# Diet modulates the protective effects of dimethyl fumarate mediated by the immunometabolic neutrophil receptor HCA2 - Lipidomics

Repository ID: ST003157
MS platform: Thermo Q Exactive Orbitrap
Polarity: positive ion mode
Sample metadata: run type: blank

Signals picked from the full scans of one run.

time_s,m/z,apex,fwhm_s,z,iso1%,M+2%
1378,805.845,1.8e4,12,-,-,-
1379,952.806,2.2e4,19,-,-,-
1379,1011.000,1.9e4,30,-,-,-
1381,1044.840,2.2e4,32,-,-,-
1382,744.853,3.0e4,311,-,-,-
1382,909.979,1.9e4,18,-,-,-
1382,841.875,1.7e4,18,-,-,-
1382,610.529,1.7e4,18,-,-,-
1384,1043.054,3.2e4,148,-,-,-
1384,516.905,2.7e4,330,-,-,-
1384,476.133,2.2e4,72,-,-,-
1384,1020.793,2.0e4,27,-,-,-
1384,924.913,1.9e4,52,-,-,-
1384,619.528,1.6e4,11,-,-,-
1384,301.141,1.6e4,11,-,-,-
1385,994.815,3.2e4,562,-,-,-
1385,897.070,2.9e4,813,-,-,-
1385,610.185,2.4e4,456,-,-,-
1385,1028.066,2.2e4,40,-,-,-
1385,941.819,2.2e4,110,-,-,-
1385,709.874,2.0e4,12,-,-,-
1385,562.508,1.8e4,32,-,-,-
1385,611.505,1.7e4,37,-,-,-
1386,979.806,2.5e4,188,-,-,-
1386,847.502,1.5e4,13,-,-,-
1388,907.833,3.0e4,369,-,-,-
1388,1101.033,2.5e4,333,-,-,-
1388,777.865,2.4e4,8,-,-,-
1388,1071.840,2.4e4,33,-,-,-
1388,984.977,2.3e4,114,-,-,-
1388,1210.797,2.1e4,33,-,-,-
1388,734.880,2.0e4,12,-,-,-
1388,401.342,1.9e4,45,-,-,-
1389,1063.777,3.3e4,223,-,-,-
1389,919.814,2.4e4,72,-,-,-
1389,922.758,2.1e4,40,-,-,-
1390,939.946,2.8e4,128,-,-,-
1390,953.941,2.4e4,50,-,-,-
1390,676.865,2.3e4,205,-,-,-
1390,881.833,2.2e4,33,-,-,-
1390,882.869,2.2e4,80,-,-,-
1390,649.632,2.2e4,55,-,-,-
1392,1193.799,2.1e4,32,-,-,-
1392,1076.990,1.8e4,14,-,-,-
1392,1068.068,1.8e4,8,-,-,-
1392,764.892,1.7e4,15,-,-,-
1393,1199.754,2.4e4,63,-,-,-
1393,1223.804,2.4e4,53,-,-,-
1393,371.316,2.1e4,203,-,-,-
1393,873.835,1.8e4,22,-,-,-
1393,999.982,1.6e4,17,-,-,-
1394,1111.796,2.3e4,24,-,-,-
1394,704.864,1.6e4,18,-,-,-
1396,832.800,3.2e4,227,-,-,-
1396,1000.034,2.7e4,195,-,-,-
1396,760.222,2.4e4,157,-,-,-
1396,1139.829,2.0e4,23,-,-,-
1396,731.902,1.9e4,10,-,-,-
1396,469.330,1.6e4,10,-,-,-
1397,982.785,1.9e4,20,-,-,-
1397,718.884,1.7e4,12,-,-,-
1398,1127.780,3.4e4,585,-,-,-
1398,496.422,2.0e4,25,-,-,-
1400,693.108,2.8e4,485,-,-,-
1400,499.905,2.7e4,651,-,-,-
1400,1115.784,2.7e4,23,-,-,-
1400,1195.767,2.4e4,89,-,-,-
1400,568.922,1.9e4,12,-,-,-
1400,993.072,1.7e4,14,-,-,-
1400,566.541,1.5e4,8,-,-,-
1401,610.916,1.7e4,13,-,-,-
1403,972.001,3.2e4,171,-,-,-
1403,567.554,1.4e4,10,-,-,-
1404,829.727,1.8e4,24,-,-,-
1404,385.347,1.5e4,8,-,-,-
1405,790.852,2.2e4,28,-,-,-
1405,1038.028,1.9e4,15,-,-,-
1407,570.959,2.7e4,565,-,-,-
1407,1158.803,2.0e4,22,-,-,-
1408,1100.848,2.1e4,36,-,-,-
1408,799.680,1.9e4,28,-,-,-
1408,534.476,1.9e4,26,-,-,-
1408,1169.020,1.9e4,25,-,-,-
1410,640.861,3.5e4,407,-,-,-
1410,539.522,1.7e4,11,-,-,-
1411,911.814,2.5e4,45,-,-,-
1411,949.825,2.0e4,18,-,-,-
1411,1213.772,1.9e4,24,-,-,-
1413,675.879,2.3e4,19,-,-,-
1413,996.010,2.2e4,15,-,-,-
1413,956.836,2.1e4,10,-,-,-
1413,448.917,2.1e4,85,-,-,-
1413,938.010,2.0e4,33,-,-,-
1413,643.529,1.9e4,17,-,-,-
1413,1036.846,1.7e4,11,-,-,-
1414,815.067,3.0e4,895,-,-,-
1414,885.918,2.4e4,7,-,-,-
1414,882.867,2.1e4,21,-,-,-
1414,845.849,1.9e4,12,-,-,-
1414,832.880,1.8e4,19,-,-,-
1414,873.835,1.8e4,32,-,-,-
1414,981.977,1.7e4,13,-,-,-
1415,1036.760,2.4e4,66,-,-,-
1415,853.728,2.1e4,58,-,-,-
1415,843.830,2.0e4,22,-,-,-
1415,691.642,2.0e4,19,-,-,-
1415,1028.066,2.0e4,17,-,-,-
1417,811.855,2.1e4,26,-,-,-
1417,431.918,2.1e4,70,-,-,-
1417,731.901,1.9e4,11,-,-,-
1417,886.770,1.8e4,11,-,-,-
1417,505.863,1.8e4,15,-,-,-
1417,801.695,1.8e4,39,-,-,-
1418,690.880,2.7e4,187,-,-,-
1418,679.899,2.6e4,387,-,-,-
1418,1145.784,2.3e4,53,-,-,-
1419,1082.121,2.9e4,283,-,-,-
1419,1104.014,1.9e4,8,-,-,-
1419,656.584,1.6e4,29,-,-,-
1421,572.874,3.1e4,477,-,-,-
1421,636.909,2.4e4,190,-,-,-
1421,796.740,1.8e4,25,-,-,-
1421,390.958,1.8e4,29,-,-,-
1421,722.865,1.7e4,15,-,-,-
1421,925.966,1.7e4,10,-,-,-
1422,1098.116,2.5e4,165,-,-,-
1422,681.485,2.1e4,235,-,-,-
1422,1139.827,2.0e4,8,-,-,-
1422,535.527,1.7e4,19,-,-,-
1423,990.830,1.9e4,12,-,-,-
1423,1111.793,1.9e4,11,-,-,-
1423,1288.816,1.8e4,7,-,-,-
1425,678.903,1.7e4,7,-,-,-
1426,584.892,3.4e4,346,-,-,-
1426,747.887,3.0e4,496,-,-,-
1426,829.083,2.6e4,405,-,-,-
1426,611.911,2.1e4,126,-,-,-
1426,746.891,1.7e4,11,-,-,-
1426,981.974,1.7e4,12,-,-,-
1426,701.662,1.5e4,11,-,-,-
1427,445.933,2.9e4,773,-,-,-
1427,1110.153,2.2e4,61,-,-,-
1427,777.863,2.2e4,29,-,-,-
1427,1049.760,2.1e4,29,-,-,-
1427,1166.796,2.0e4,21,-,-,-
1427,1410.771,2.0e4,29,-,-,-
1427,493.461,1.9e4,17,-,-,-
1427,279.232,1.6e4,11,-,-,-
1429,976.852,2.4e4,176,-,-,-
1429,496.421,2.2e4,92,-,-,-
1429,1044.839,2.1e4,17,-,-,-
1429,879.845,1.7e4,14,-,-,-
1430,1077.797,2.4e4,171,-,-,-
1430,996.007,2.1e4,26,-,-,-
1430,1058.815,2.0e4,19,-,-,-
1430,721.651,1.5e4,10,-,-,-
1432,858.840,2.2e4,26,-,-,-
1432,1118.761,1.7e4,7,-,-,-
1433,1142.807,2.9e4,373,-,-,-
1433,881.835,2.8e4,114,-,-,-
1433,794.724,1.9e4,11,-,-,-
1433,582.497,1.8e4,10,-,-,-
1433,1172.814,1.7e4,21,-,-,-
1434,761.096,2.5e4,416,-,-,-
1434,422.882,2.1e4,101,-,-,-
1434,857.887,1.8e4,23,-,-,-
1434,469.329,1.6e4,18,-,-,-
1436,1264.768,3.3e4,388,-,-,-
1436,535.527,2.0e4,14,-,-,-
1436,436.898,1.9e4,132,-,-,-
1436,643.528,1.8e4,66,-,-,-
1436,551.329,1.7e4,8,-,-,-
1436,761.720,1.7e4,19,-,-,-
1436,567.554,1.6e4,14,-,-,-
1437,1236.741,2.5e4,16,-,-,-
1437,1016.805,2.2e4,61,-,-,-
1437,1028.064,2.1e4,18,-,-,-
1437,1010.007,2.0e4,26,-,-,-
1437,1033.859,2.0e4,10,-,-,-
1437,505.863,1.9e4,36,-,-,-
1437,799.680,1.9e4,22,-,-,-
1439,882.867,1.9e4,18,-,-,-
1439,1024.821,1.6e4,17,-,-,-
1440,815.875,3.5e4,473,-,-,-
1440,913.787,2.9e4,110,-,-,-
1440,1139.823,2.9e4,211,-,-,-
1440,1036.842,2.6e4,35,-,-,-
1440,854.856,2.4e4,56,-,-,-
1440,924.913,2.0e4,21,-,-,-
1440,790.852,1.9e4,101,-,-,-
1440,981.972,1.8e4,12,-,-,-
1440,796.740,1.7e4,16,-,-,-
1441,964.871,3.3e4,506,-,-,-
1441,547.489,2.0e4,7,-,-,-
1443,878.816,2.9e4,302,-,-,-
1443,879.743,1.9e4,36,-,-,-
1443,451.433,1.7e4,18,-,-,-
1444,1055.093,3.3e4,274,-,-,-
1444,1199.754,2.0e4,11,-,-,-
1444,482.406,1.9e4,18,-,-,-
1445,1003.850,3.0e4,431,-,-,-
1445,706.934,2.9e4,606,-,-,-
1445,1019.031,2.9e4,446,-,-,-
1445,900.796,2.8e4,27,-,-,-
1445,1213.769,2.1e4,42,-,-,-
1445,1198.776,2.0e4,47,-,-,-
1445,1386.729,1.6e4,14,-,-,-
1447,975.823,3.4e4,259,-,-,-
1447,1111.796,2.2e4,65,-,-,-
1447,1184.760,2.1e4,59,-,-,-
1447,993.070,1.9e4,15,-,-,-
1448,1071.086,2.7e4,158,-,-,-
1448,504.886,2.6e4,289,-,-,-
1448,731.901,2.3e4,45,-,-,-
1448,894.904,2.2e4,14,-,-,-
1448,840.837,2.2e4,18,-,-,-
1448,813.696,2.0e4,35,-,-,-
1448,718.882,1.9e4,19,-,-,-
1448,873.834,1.7e4,21,-,-,-
1448,939.943,1.7e4,7,-,-,-
1448,399.326,1.7e4,18,-,-,-
1449,978.884,3.0e4,523,-,-,-
1449,1033.047,2.8e4,531,-,-,-
1449,608.395,2.5e4,250,-,-,-
1449,1158.800,2.1e4,14,-,-,-
1449,1115.784,2.1e4,13,-,-,-
1449,779.853,2.0e4,10,-,-,-
1449,624.237,1.6e4,9,-,-,-
1451,1155.816,3.3e4,271,-,-,-
1451,935.863,3.2e4,241,-,-,-
1451,802.868,2.5e4,158,-,-,-
1451,843.831,2.4e4,57,-,-,-
1451,949.825,2.3e4,45,-,-,-
1451,913.831,2.3e4,8,-,-,-
1451,772.886,2.3e4,104,-,-,-
1451,1010.009,2.0e4,10,-,-,-
1451,895.852,1.7e4,21,-,-,-
1451,924.772,1.7e4,10,-,-,-
1452,842.909,3.3e4,584,-,-,-
1452,603.534,2.2e4,60,-,-,-
1452,649.632,1.9e4,15,-,-,-
1452,1183.772,1.8e4,15,-,-,-
1452,279.232,1.6e4,20,-,-,-
1454,747.080,3.3e4,359,-,-,-
1454,1071.839,2.8e4,111,-,-,-
1454,968.858,2.2e4,133,-,-,-
1454,922.758,2.1e4,45,-,-,-
1454,965.869,1.9e4,16,-,-,-
1454,954.757,1.9e4,31,-,-,-
1454,507.139,1.6e4,25,-,-,-
1455,883.055,3.3e4,780,-,-,-
1455,675.879,2.7e4,219,-,-,-
1455,1104.831,2.4e4,74,-,-,-
1455,777.862,2.3e4,57,-,-,-
1455,722.864,2.3e4,60,-,-,-
1455,764.892,2.0e4,20,-,-,-
1455,970.771,1.9e4,21,-,-,-
1455,711.866,1.7e4,25,-,-,-
1457,1277.772,3.1e4,350,1,79,-
1457,774.921,2.8e4,524,-,-,-
1457,709.874,2.7e4,232,-,-,-
1457,813.847,2.3e4,50,-,-,-
1457,1009.808,2.2e4,176,-,-,-
1457,786.868,2.0e4,27,-,-,-
1457,1084.792,1.8e4,10,-,-,-
1458,1193.797,2.7e4,202,-,-,-
1458,1046.874,2.5e4,204,-,-,-
1458,567.553,2.2e4,16,-,-,-
1458,1050.775,1.9e4,22,-,-,-
1458,820.740,1.8e4,13,-,-,-
1458,1155.007,1.7e4,28,-,-,-
1458,678.903,1.6e4,13,-,-,-
1460,818.785,2.6e4,293,-,-,-
1460,990.829,2.6e4,7,-,-,-
1460,1087.020,2.5e4,239,-,-,-
1460,1195.767,2.2e4,43,-,-,-
1460,888.846,1.7e4,13,-,-,-
1460,879.743,1.7e4,15,-,-,-
1461,734.881,2.0e4,10,-,-,-
1461,745.860,1.9e4,9,-,-,-
1461,1226.787,1.8e4,23,-,-,-
1461,603.554,1.8e4,14,-,-,-
1461,886.770,1.7e4,27,-,-,-
1461,993.819,1.6e4,7,-,-,-
1462,867.878,3.3e4,263,-,-,-
1462,1158.803,2.5e4,14,-,-,-
1462,845.849,2.1e4,18,-,-,-
1462,820.857,1.7e4,17,-,-,-
1464,1032.860,3.1e4,218,-,-,-
1464,1210.797,2.6e4,107,-,-,-
1464,772.850,2.0e4,31,-,-,-
1464,1023.021,2.0e4,15,-,-,-
1465,1318.740,2.7e4,162,-,-,-
1465,919.815,2.3e4,53,-,-,-
1465,854.856,2.1e4,6,-,-,-
1465,1049.764,1.9e4,18,-,-,-
1465,476.133,1.8e4,18,-,-,-
1465,469.329,1.7e4,18,-,-,-
1465,337.075,1.5e4,11,-,-,-
1467,1223.802,2.7e4,167,-,-,-
1467,614.484,2.1e4,254,3,73,-
1468,638.947,2.9e4,457,-,-,-
1468,1090.815,2.7e4,261,-,-,-
1468,757.883,2.3e4,25,-,-,-
1468,424.363,2.1e4,50,-,-,-
1468,655.854,2.0e4,64,-,-,-
1469,832.880,2.4e4,49,-,-,-
1469,799.679,1.6e4,11,-,-,-
1471,830.808,3.1e4,394,-,-,-
1471,1100.844,2.1e4,17,-,-,-
1471,893.859,2.0e4,15,-,-,-
1471,673.631,2.0e4,10,-,-,-
1471,1036.845,2.0e4,14,-,-,-
1471,1291.788,1.9e4,22,-,-,-
1471,301.141,1.9e4,62,-,-,-
1471,1040.037,1.9e4,20,-,-,-
1471,840.838,1.8e4,21,-,-,-
1471,855.742,1.7e4,24,-,-,-
1471,796.739,1.6e4,9,-,-,-
1472,951.043,3.4e4,541,-,-,-
1474,913.831,2.4e4,111,-,-,-
1474,847.842,2.2e4,27,-,-,-
1474,656.583,2.0e4,25,-,-,-
1474,1207.814,1.7e4,9,-,-,-
1474,836.771,1.6e4,20,-,-,-
1474,746.767,1.6e4,10,-,-,-
1475,1115.782,2.2e4,54,-,-,-
1475,791.877,1.9e4,27,-,-,-
1477,1083.125,2.2e4,200,-,-,-
1477,832.242,1.9e4,52,-,-,-
1477,884.824,1.7e4,17,-,-,-
1477,814.878,1.7e4,11,-,-,-
1477,511.511,1.7e4,10,-,-,-
1478,734.881,1.8e4,15,-,-,-
1478,721.651,1.7e4,29,-,-,-
1478,894.902,1.7e4,20,-,-,-
1479,448.917,1.7e4,24,-,-,-
1479,1464.745,1.6e4,12,-,-,-
1481,1030.822,3.2e4,197,-,-,-
1481,952.809,3.1e4,174,-,-,-
1481,1199.756,2.3e4,18,-,-,-
1481,1261.777,1.9e4,11,-,-,-
1482,900.796,2.7e4,61,-,-,-
1482,911.814,2.5e4,35,-,-,-
1482,981.776,2.0e4,14,-,-,-
1482,1226.788,2.0e4,15,-,-,-
1482,983.818,1.7e4,14,-,-,-
1483,490.870,2.8e4,351,-,-,-
1483,968.774,2.7e4,220,-,-,-
1483,723.889,1.9e4,19,-,-,-
1483,1166.796,1.6e4,15,-,-,-
1483,970.770,1.5e4,10,-,-,-
1485,990.829,2.3e4,25,-,-,-
1485,1024.818,1.9e4,19,-,-,-
1485,924.912,1.9e4,30,-,-,-
1485,385.347,1.7e4,32,-,-,-
1485,711.867,1.6e4,10,-,-,-
1486,1036.841,2.8e4,37,-,-,-
1486,786.868,2.1e4,11,-,-,-
1486,993.818,2.0e4,10,-,-,-
1486,1104.825,1.5e4,14,-,-,-
1488,1020.797,2.4e4,180,-,-,-
1488,900.870,2.1e4,22,-,-,-
1488,582.497,2.0e4,56,-,-,-
1488,638.560,1.7e4,29,-,-,-
1489,595.585,2.1e4,16,-,-,-
1489,510.479,1.7e4,33,-,-,-
1490,965.058,2.9e4,557,-,-,-
1490,1145.785,2.6e4,55,-,-,-
1490,1130.790,2.2e4,99,-,-,-
1490,810.756,2.0e4,14,-,-,-
1490,820.740,2.0e4,22,-,-,-
1490,888.846,1.9e4,8,-,-,-
1492,731.902,2.5e4,26,-,-,-
1492,1155.003,1.8e4,14,-,-,-
1492,1058.815,1.7e4,14,-,-,-
1492,789.751,1.5e4,8,-,-,-
1493,1332.756,2.8e4,166,-,-,-
1493,1400.746,2.2e4,22,-,-,-
1493,772.850,2.0e4,27,-,-,-
1493,813.695,1.8e4,43,-,-,-
1493,879.843,1.8e4,17,-,-,-
1493,804.840,1.8e4,38,-,-,-
1493,799.680,1.8e4,16,-,-,-
1493,563.559,1.7e4,10,-,-,-
1494,502.972,2.6e4,484,-,-,-
1494,915.829,2.5e4,79,-,-,-
1494,913.788,2.1e4,30,-,-,-
1494,853.728,1.9e4,48,-,-,-
1494,925.827,1.8e4,9,-,-,-
1494,678.903,1.7e4,11,-,-,-
1494,568.921,1.6e4,11,-,-,-
1496,854.857,2.6e4,74,-,-,-
1496,893.858,2.5e4,41,-,-,-
1496,1110.153,2.2e4,18,-,-,-
1496,1199.758,2.0e4,40,-,-,-
1497,743.867,3.4e4,263,-,-,-
1497,734.881,2.1e4,15,-,-,-
1497,1291.783,1.6e4,14,-,-,-
1499,1036.761,2.4e4,148,-,-,-
